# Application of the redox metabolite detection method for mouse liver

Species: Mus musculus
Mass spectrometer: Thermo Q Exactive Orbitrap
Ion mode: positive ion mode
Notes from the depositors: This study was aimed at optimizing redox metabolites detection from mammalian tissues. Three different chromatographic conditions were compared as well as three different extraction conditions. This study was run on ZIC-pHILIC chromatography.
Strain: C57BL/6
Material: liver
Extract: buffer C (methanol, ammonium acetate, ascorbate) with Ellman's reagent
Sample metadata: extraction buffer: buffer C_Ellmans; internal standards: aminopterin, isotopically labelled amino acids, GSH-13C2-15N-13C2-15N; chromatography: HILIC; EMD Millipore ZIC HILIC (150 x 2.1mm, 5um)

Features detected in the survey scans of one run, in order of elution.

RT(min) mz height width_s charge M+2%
3.34 768.705 4.8e4 62 - -
3.34 837.771 4.1e4 19 - -
3.34 922.839 3.6e4 9 - -
3.34 146.081 3.5e4 15 - -
3.37 251.090 6.5e4 19 - -
3.37 308.279 5.0e4 28 - -
3.37 426.210 4.4e4 32 - -
3.37 364.136 3.8e4 30 - -
3.37 451.265 3.4e4 10 - -
3.37 132.102 3.4e4 51 - -
3.37 205.137 3.3e4 15 - -
3.37 806.721 2.9e4 24 - -
3.39 900.858 1.6e5 13 1 34
3.39 141.066 7.0e4 19 - -
3.39 916.831 6.5e4 10 - -
3.39 370.432 3.6e4 108 - -
3.39 72.081 3.4e4 18 - -
3.39 740.674 3.3e4 9 - -
3.42 894.850 5.6e4 12 - -
3.42 138.091 2.9e4 18 - -
3.44 629.553 3.0e4 10 - -
3.44 483.409 2.6e4 22 - -
3.47 868.886 1.4e5 9 - -
3.47 532.015 1.1e5 13 - -
3.47 440.943 8.1e4 12 - -
3.47 226.144 7.1e4 30 - -
3.47 270.060 6.9e4 22 - -
3.47 215.158 5.3e4 296 - -
3.47 510.311 4.3e4 76 - -
3.47 428.951 4.2e4 24 - -
3.47 528.911 4.2e4 13 - -
3.47 782.721 3.6e4 18 - -
3.47 334.338 3.4e4 10 - -
3.47 252.123 3.3e4 15 - -
3.49 873.921 1.4e5 13 1 34
3.49 449.969 1.3e5 21 - -
3.49 523.955 7.5e4 10 - -
3.49 502.040 6.9e4 19 - -
3.49 125.096 4.8e4 26 - -
3.49 118.086 4.4e4 98 - -
